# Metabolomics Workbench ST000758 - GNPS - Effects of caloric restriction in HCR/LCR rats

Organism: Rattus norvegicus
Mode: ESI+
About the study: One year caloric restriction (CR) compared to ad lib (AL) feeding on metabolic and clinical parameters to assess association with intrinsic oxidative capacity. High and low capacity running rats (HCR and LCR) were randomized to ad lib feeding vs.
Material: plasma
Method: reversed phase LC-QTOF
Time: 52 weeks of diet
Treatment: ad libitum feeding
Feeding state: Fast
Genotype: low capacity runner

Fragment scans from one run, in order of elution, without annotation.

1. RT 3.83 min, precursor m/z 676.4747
**≤ 8 %** 147.1168,184.0741,273.0966,369.3799,467.3833,641.4446,641.4689
**8–33 %** 423.3130,437.3208,581.4102,616.3702,659.4456
**> 33 %** 369.3497,616.1740

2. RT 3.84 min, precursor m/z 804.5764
**≤ 8 %** 177.0921,369.3590,383.3412,391.2768,768.5483,769.5526,787.5241,801.9773
**8–33 %** 754.5237,772.5401
**> 33 %** 184.0718,413.2651,414.2696,786.5625

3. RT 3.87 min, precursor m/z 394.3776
**≤ 8 %** 152.0316
**8–33 %** 89.0577,133.0876,149.0237,151.0276
**> 33 %** 59.0628,150.0253,195.1228,377.3260,394.3739

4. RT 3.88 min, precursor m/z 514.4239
**≤ 8 %** 88.0763,119.0820,205.1324,339.2883,369.3488
**8–33 %** 479.3672
**> 33 %** 88.1126,514.4259

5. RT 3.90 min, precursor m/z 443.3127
**≤ 8 %** 214.9495
**8–33 %** 125.0930,195.1390,234.1564,331.1986,369.2390,369.2647,370.2404,398.3195,426.3171,426.3269
**> 33 %** 184.0704,387.2534,426.3054

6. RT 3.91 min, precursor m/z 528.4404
**≤ 8 %** 102.1369,155.1056,313.0581,377.2580,511.3729
**8–33 %** 102.1275,229.1434
**> 33 %** 339.2871,493.3907

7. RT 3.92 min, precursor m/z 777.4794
**8–33 %** 179.1055,184.0750,217.1630,468.2141,592.2629,630.3150,686.3753,742.4287,742.4770,759.5662
**> 33 %** 219.1741,524.2750,648.3279,704.3929

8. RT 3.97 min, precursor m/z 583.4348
**≤ 8 %** 59.0672,175.1496,219.2162
**8–33 %** 109.0999,303.1843,368.2952
**> 33 %** 369.3508,383.3289

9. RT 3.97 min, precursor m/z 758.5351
**≤ 8 %** 367.2053,397.2993,705.4861,740.5848,741.5182
**8–33 %** 281.0396,369.3554,740.4995,741.4565
**> 33 %** 184.0730,740.5270

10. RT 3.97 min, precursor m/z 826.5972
**≤ 8 %** 391.2782,436.3461,767.5115,791.5596
**8–33 %** 658.4365
**> 33 %** 184.0733,790.5737,808.5824

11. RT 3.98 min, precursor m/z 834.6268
**8–33 %** 203.0704,427.3179,444.3431,651.4576,775.4585,799.5626,816.5347,816.5857,817.5574
**> 33 %** 184.0737,259.1285,315.1965,371.2575,391.2881

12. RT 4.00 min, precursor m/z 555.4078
**≤ 8 %** 355.0816,356.0659,386.3105,538.3681,538.4159
**8–33 %** 88.1127,372.1006,386.2916,403.3030,404.3069,520.3887,520.4118,538.3864
**> 33 %** 383.3322

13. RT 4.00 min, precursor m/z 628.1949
**≤ 8 %** 297.0809,359.0334,593.1541,611.1720
**8–33 %** 223.0630,266.9987,281.0515,341.0175,369.3529,429.0873,445.1205
**> 33 %** 355.0698,371.1008,628.1959

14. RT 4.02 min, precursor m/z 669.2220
**8–33 %** 59.0624,219.1704,279.0919,367.3264,369.3533,370.3527,383.3299,406.2373,468.3816,596.3828,609.3837,651.4648,652.4501
**> 33 %** 669.2175

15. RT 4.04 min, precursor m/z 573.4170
**≤ 8 %** 165.0645
**8–33 %** 59.0632,161.1325,178.0927,365.3047,367.3307,368.3462,383.3232,440.3495,538.3994
**> 33 %** 369.3477,370.3535,384.3392,573.4182

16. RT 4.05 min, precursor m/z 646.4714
**≤ 8 %** 184.0703,313.1669,367.3324,397.3018,453.3604,593.4224,611.4178
**8–33 %** 467.3755,629.4481
**> 33 %** 369.3507,646.4719

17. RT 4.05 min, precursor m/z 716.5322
**≤ 8 %** 149.0253,184.0709,326.3442,383.3597,391.2870,621.4280,656.4633,663.4741,663.4974,681.4930,699.4664
**8–33 %** 177.0903,369.3499
**> 33 %** 716.5328

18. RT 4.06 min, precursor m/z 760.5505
**8–33 %** 184.0737
**> 33 %** 742.5378,760.5447

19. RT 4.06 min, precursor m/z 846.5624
**8–33 %** 184.0731
**> 33 %** 828.5511,846.5630

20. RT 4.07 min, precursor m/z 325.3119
**≤ 8 %** 82.9129
**8–33 %** 71.0872,81.0682,83.0839,100.1145,109.1133,180.1777,226.1818,307.2000,308.2616
**> 33 %** 208.1714

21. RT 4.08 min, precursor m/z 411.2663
**≤ 8 %** 69.0710,125.1325,149.0249,150.0268,151.0261,351.2379,394.2969
**8–33 %** 231.0777
**> 33 %** 175.0155,355.1998,411.2642

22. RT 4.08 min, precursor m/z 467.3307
**≤ 8 %** 69.0743,249.0844
**8–33 %** 175.0102,231.0792,355.2013,426.3642
**> 33 %** 411.2684

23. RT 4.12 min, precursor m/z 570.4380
**≤ 8 %** 133.0655,133.0841,369.3449,371.2311,428.9762,553.4870
**8–33 %** 371.2053,383.3309
**> 33 %** 177.0897,570.4367

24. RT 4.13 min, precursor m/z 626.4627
**≤ 8 %** 384.3412,467.3934,566.3266,591.4351,609.4473
**8–33 %** 327.1787,353.1982,369.3526,383.3350,437.3270,467.3678,493.3913,609.4214
**> 33 %** 626.4634

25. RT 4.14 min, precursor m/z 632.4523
**≤ 8 %** 161.1311,453.3562,615.4305,615.4598
**8–33 %** 370.3535,371.3576
**> 33 %** 369.3531,632.4550

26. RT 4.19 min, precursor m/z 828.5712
**≤ 8 %** 645.5055,658.4467,769.4808,778.5395,792.5607
**8–33 %** 184.0733,796.5469,810.5670
**> 33 %** 828.5648

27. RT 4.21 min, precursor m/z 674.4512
**≤ 8 %** 178.0953,184.0727,367.3339,453.3499,614.2017,616.1716,639.4322,656.4714,657.4735
**8–33 %** 369.3532,383.3338,467.3657,639.4628
**> 33 %** 674.4449

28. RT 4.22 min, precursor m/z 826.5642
**≤ 8 %** 185.0768,391.2889,436.3385,542.3994,773.5573,791.5495,809.6584
**8–33 %** 790.5734
**> 33 %** 184.0732,808.5809

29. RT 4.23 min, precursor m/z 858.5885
**≤ 8 %** 506.3598,700.4539,822.5641,855.8123
**8–33 %** 184.0732,840.5748
**> 33 %** 858.5849

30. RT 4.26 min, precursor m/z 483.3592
**≤ 8 %** 271.1762,283.1744,285.1864,313.1815,323.2422,397.2957,466.3958
**8–33 %** 59.0629,245.1529,341.2479,369.2466,465.3524
**> 33 %** 425.3068,483.3581

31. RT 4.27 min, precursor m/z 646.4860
**≤ 8 %** 397.2990,611.4484,629.4267,629.4772
**8–33 %** 313.1656
**> 33 %** 369.3536,467.3735,646.4772

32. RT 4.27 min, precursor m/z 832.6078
**≤ 8 %** 341.2516
**8–33 %** 149.0228,151.1476,184.0728,279.1624,369.2439,397.3118,756.5522,774.5597,814.5335,814.5615,815.5278
**> 33 %** 391.2851,425.3057

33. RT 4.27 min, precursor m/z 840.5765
**≤ 8 %** 657.5076,781.4998,804.5547
**8–33 %** 184.0735,822.5650
**> 33 %** 840.5755

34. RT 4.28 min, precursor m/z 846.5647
**≤ 8 %** 787.4717,814.5588
**8–33 %** 184.0732
**> 33 %** 828.5519,846.5614

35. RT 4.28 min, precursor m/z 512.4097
**≤ 8 %** 327.2096,495.3878
**8–33 %** 245.1571,285.1821,313.1816,341.2483
**> 33 %** 88.1128,369.2439,425.3076,512.4133

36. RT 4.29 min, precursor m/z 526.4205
**≤ 8 %** 100.1117,133.0647,133.0858,184.0741,341.2502,369.2414,491.3733,509.4160
**8–33 %** 102.1286,327.1831,425.3024
**> 33 %** 177.0910,526.4204

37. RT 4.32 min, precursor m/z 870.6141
**8–33 %** 184.0726,770.4382,834.5917
**> 33 %** 852.5656

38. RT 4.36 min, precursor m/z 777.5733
**≤ 8 %** 185.0761
**8–33 %** 184.0732
**> 33 %** 759.5638,777.5735

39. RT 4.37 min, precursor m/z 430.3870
**≤ 8 %** 81.0693,98.0964,124.9968,156.1405,184.0724,194.9968,395.3454,412.2751,412.3730,413.3065,413.3638
**8–33 %** 174.1491,297.2776
**> 33 %** 430.3873

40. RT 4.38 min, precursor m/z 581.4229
**≤ 8 %** 184.0717,185.0780,384.3610,563.4223
**8–33 %** 369.3513,383.3313
**> 33 %** 581.4305

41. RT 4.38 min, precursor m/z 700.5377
**≤ 8 %** 173.1143,184.0732
**8–33 %** 147.1124,175.1434,383.3279,385.3439,465.3537,511.4212,665.4641
**> 33 %** 369.3531,383.3628,493.3902,665.4394,665.4896

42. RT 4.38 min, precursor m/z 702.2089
**8–33 %** 207.0356,281.0538,297.0868,312.3260,315.0995,369.3527,667.1783
**> 33 %** 223.0663,341.0183,355.0699,371.0996,429.0932,445.1158,702.2159

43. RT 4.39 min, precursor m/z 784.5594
**≤ 8 %** 367.3344,383.3307,731.5428,749.5385,749.5848,756.5402,756.5665,767.4509,772.5635
**8–33 %** 184.0726,369.3532
**> 33 %** 766.5387,784.5517

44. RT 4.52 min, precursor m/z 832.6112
**≤ 8 %** 815.5862
**8–33 %** 369.3508,383.3305,391.2855,425.2999,779.5455,797.5920,815.5269
**> 33 %** 184.0723,756.5500,774.5611,782.5762,800.5746,814.5892

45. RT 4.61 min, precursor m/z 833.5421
**≤ 8 %** 346.1757,468.2136,486.2229,562.3272,686.3790,704.3901
**8–33 %** 217.1584,219.1738,524.2752,592.2651,648.3279,742.4408,798.5042
**> 33 %** 833.5437

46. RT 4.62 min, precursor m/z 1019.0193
**8–33 %** 1019.0189
**> 33 %** 344.3495,681.6843

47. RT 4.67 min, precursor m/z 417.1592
**≤ 8 %** 149.0252,184.0709,215.1438,223.0571,271.1918,303.9176,305.0302,305.1355
**8–33 %** 147.1143,279.1136,335.1853,361.1027,361.1957
**> 33 %** 417.1578

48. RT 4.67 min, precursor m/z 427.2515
**≤ 8 %** 88.1139,165.0273,194.9989,196.9742,261.0777,279.0597,409.3675
**8–33 %** 164.9859,179.0014,180.9798,233.1548,247.0610,371.2594
**> 33 %** 427.2530

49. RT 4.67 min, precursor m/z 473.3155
**≤ 8 %** 147.0202,147.1128,361.0977,413.2706
**8–33 %** 249.0692,305.1307
**> 33 %** 361.1908,417.1548,417.2540,473.3125

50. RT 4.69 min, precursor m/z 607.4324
**≤ 8 %** 161.1307,367.3378,383.3187
**8–33 %** 239.0852,368.3436
**> 33 %** 369.3527,607.4391

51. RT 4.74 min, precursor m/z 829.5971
**≤ 8 %** 185.0763,369.3505,622.3085,776.5518,780.5415,797.5499,797.5649,810.6102,811.5237,811.6277,812.5309
**8–33 %** 184.0728,811.5901
**> 33 %** 829.5898

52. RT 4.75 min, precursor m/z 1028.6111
**≤ 8 %** 509.1847
**8–33 %** 565.2474,1028.6185
**> 33 %** 621.3105,638.3366

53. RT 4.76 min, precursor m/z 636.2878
**8–33 %** 386.2970,509.1888,618.4321,619.2800
**> 33 %** 219.1713,259.2356,367.3371,369.3497,383.3442,385.3536,565.2372,619.2989,621.3102,621.3276

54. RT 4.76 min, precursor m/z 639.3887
**≤ 8 %** 272.2098,279.1153,280.1187,621.3103,623.9472
**8–33 %** 335.1779,336.1813,453.1235,454.1273,509.1852,510.1884,565.2482
**> 33 %** 566.2504,622.3118

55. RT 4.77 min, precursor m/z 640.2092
**≤ 8 %** 336.1805,454.1267,455.1293
**8–33 %** 510.1885,511.1915,566.2506,567.2538,622.3134
**> 33 %** 623.3149

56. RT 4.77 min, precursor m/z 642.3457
**≤ 8 %** 369.3495,511.1949,568.2546,624.3195
**8–33 %** 512.1931,513.1982,569.2609,642.3489
**> 33 %** 625.3213

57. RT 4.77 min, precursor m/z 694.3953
**≤ 8 %** 641.5101,659.4478,677.4404,677.5322
**8–33 %** 74.0972,621.3072
**> 33 %** 579.5339,694.3987

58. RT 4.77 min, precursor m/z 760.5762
**≤ 8 %** 369.3469,725.5128
**8–33 %** 184.0721
**> 33 %** 742.5715,760.5790

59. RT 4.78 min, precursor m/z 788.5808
**8–33 %** 184.0730
**> 33 %** 770.5682,788.5771

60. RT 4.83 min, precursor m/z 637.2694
**≤ 8 %** 335.1782,453.1228,581.2394
**8–33 %** 509.1857,565.2478,620.2955
**> 33 %** 621.3097

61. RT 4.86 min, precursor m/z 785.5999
**≤ 8 %** 732.5449,768.3228
**8–33 %** 185.0770,367.3348,368.3381,369.3502,370.3509,383.3325,384.3336,725.2828,750.5362,768.5574
**> 33 %** 184.0735,767.5784

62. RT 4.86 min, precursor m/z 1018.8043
**8–33 %** 501.3936,518.4221,1018.8027
**> 33 %** 369.3512

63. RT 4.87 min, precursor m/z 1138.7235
**≤ 8 %** 565.2463
**8–33 %** 1138.7240
**> 33 %** 621.3088,638.3356

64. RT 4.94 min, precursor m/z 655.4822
**≤ 8 %** 354.1996,368.3396,369.3545,526.1808,595.3951,620.4681,637.4531,637.4799,638.4563
**8–33 %** 370.3578,582.2421
**> 33 %** 638.3091,655.4783

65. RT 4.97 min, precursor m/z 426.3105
**≤ 8 %** 409.4023
**8–33 %** 243.1028,258.1244,299.1652,355.2263,426.3122
**> 33 %** 314.1869,370.2503

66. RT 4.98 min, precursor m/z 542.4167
**≤ 8 %** 355.3360,367.3312,369.3551
**8–33 %** 365.3207,507.3339
**> 33 %** 383.3300,525.3937,542.4188

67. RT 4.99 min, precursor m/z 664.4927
**≤ 8 %** 184.0721,367.2464,367.3385,383.3305,604.4348,611.4583,646.5027
**8–33 %** 293.2104,337.2749,647.4832
**> 33 %** 629.4779,664.4874

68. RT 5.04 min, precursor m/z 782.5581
**≤ 8 %** 367.3380,369.3519,603.4603,605.4774,729.5193,747.5320
**8–33 %** 184.0734,383.3313,764.5580,765.5295
**> 33 %** 782.5681

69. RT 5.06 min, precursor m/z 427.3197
**≤ 8 %** 193.1593,315.1920
**8–33 %** 165.0925,177.0917,239.1655,371.2590
**> 33 %** 221.1527,233.1528,427.3205

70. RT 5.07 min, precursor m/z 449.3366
**≤ 8 %** 408.3572,431.4218
**> 33 %** 59.0634,449.3311

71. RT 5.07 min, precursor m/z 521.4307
**≤ 8 %** 133.0528,184.0784,201.1686,372.3708,459.2241,503.3687,504.3872
**8–33 %** 59.0636,367.3244,504.4066
**> 33 %** 521.4243

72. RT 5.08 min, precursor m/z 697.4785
**≤ 8 %** 636.4177,637.4812
**8–33 %** 219.1730,680.4685
**> 33 %** 383.3289,514.4671,638.4529

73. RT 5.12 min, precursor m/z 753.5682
**≤ 8 %** 184.0729,243.2123,370.3604,383.3281,518.4263,594.4077,717.5445,736.5142
**8–33 %** 367.2100,384.3357,718.5391
**> 33 %** 369.3499,735.5505,753.5597

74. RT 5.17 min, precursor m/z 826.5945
**8–33 %** 184.0731
**> 33 %** 808.5834,826.5921

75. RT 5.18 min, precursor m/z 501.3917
**≤ 8 %** 121.0991,159.1108
**8–33 %** 367.3351,385.3522
**> 33 %** 501.3940

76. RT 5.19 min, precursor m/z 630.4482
**≤ 8 %** 371.1177,395.3706,425.3947
**8–33 %** 243.2076,299.2738,367.3548,383.3241,385.3435,595.4182,613.4844
**> 33 %** 367.3338,369.3512,571.3674,612.4537

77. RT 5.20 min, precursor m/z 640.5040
**8–33 %** 293.2102,313.2732,367.2485,623.3218,623.4823,640.5038
**> 33 %** 369.3510,605.4738

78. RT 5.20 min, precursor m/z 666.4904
**≤ 8 %** 275.2015,313.2724,367.2523,370.3483,613.4876,631.5364,648.4570,649.4922
**8–33 %** 293.2119,339.2912,369.3510,608.4669,613.4712
**> 33 %** 631.4901

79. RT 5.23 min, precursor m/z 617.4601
**≤ 8 %** 111.1176,147.1153,197.0851,368.3248,368.3403
**8–33 %** 370.3757,385.3347,398.3734,398.4004,600.4791
**> 33 %** 369.3518,370.3583,383.3308,617.4607

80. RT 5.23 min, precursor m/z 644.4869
**≤ 8 %** 243.2068,591.4865,609.4386
**8–33 %** 367.3390,383.3356,459.2848,468.3687,469.3923,508.4104,509.4022,627.4481,627.5212
**> 33 %** 369.3524,644.4958

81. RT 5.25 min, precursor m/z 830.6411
**≤ 8 %** 185.0748
**8–33 %** 184.0726
**> 33 %** 812.6021

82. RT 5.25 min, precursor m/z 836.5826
**≤ 8 %** 576.5101,801.5747
**8–33 %** 184.0722
**> 33 %** 818.5749,836.5823

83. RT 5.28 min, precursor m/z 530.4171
**≤ 8 %** 233.1527,271.2085,313.1805,385.3312,397.3176,470.3885,513.4118
**8–33 %** 367.3333,385.3473,439.3146,495.3681,530.4222
**> 33 %** 368.2560,424.3187

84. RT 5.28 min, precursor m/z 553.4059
**≤ 8 %** 161.1313
**8–33 %** 536.3724
**> 33 %** 369.3513

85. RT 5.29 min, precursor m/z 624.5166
**≤ 8 %** 369.3503,571.4958,606.4736
**8–33 %** 261.2176,311.2557,335.2569
**> 33 %** 571.4692,589.4780

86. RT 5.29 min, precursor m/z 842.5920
**≤ 8 %** 506.3588,524.3723,622.4065,662.4363,806.5687,808.5824
**8–33 %** 184.0732,824.5767
**> 33 %** 842.5887

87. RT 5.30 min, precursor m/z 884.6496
**≤ 8 %** 824.5555,866.5775,866.6302
**8–33 %** 184.0744
**> 33 %** 808.5841,826.5988

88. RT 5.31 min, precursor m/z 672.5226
**≤ 8 %** 367.3320
**8–33 %** 265.1975,283.2080,311.2534,357.2438,370.3624,619.4771,637.5172,654.4955,655.3087,655.4979
**> 33 %** 337.2723,369.3506,637.4802

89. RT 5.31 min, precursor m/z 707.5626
**≤ 8 %** 59.0628,184.0750,369.3406,383.3273,494.4874,500.4892,634.3450,647.4952,649.5024,690.4849,705.2749
**8–33 %** 524.5011,648.4887
**> 33 %** 707.5607

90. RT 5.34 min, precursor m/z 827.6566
**8–33 %** 184.0733
**> 33 %** 809.5876

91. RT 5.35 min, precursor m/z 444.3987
**≤ 8 %** 97.1033,121.0981,184.0812,315.1921,328.3018,341.2863
**8–33 %** 139.1101,203.1255,297.2414,315.2614,384.3221
**> 33 %** 185.1174,427.3807,444.3933
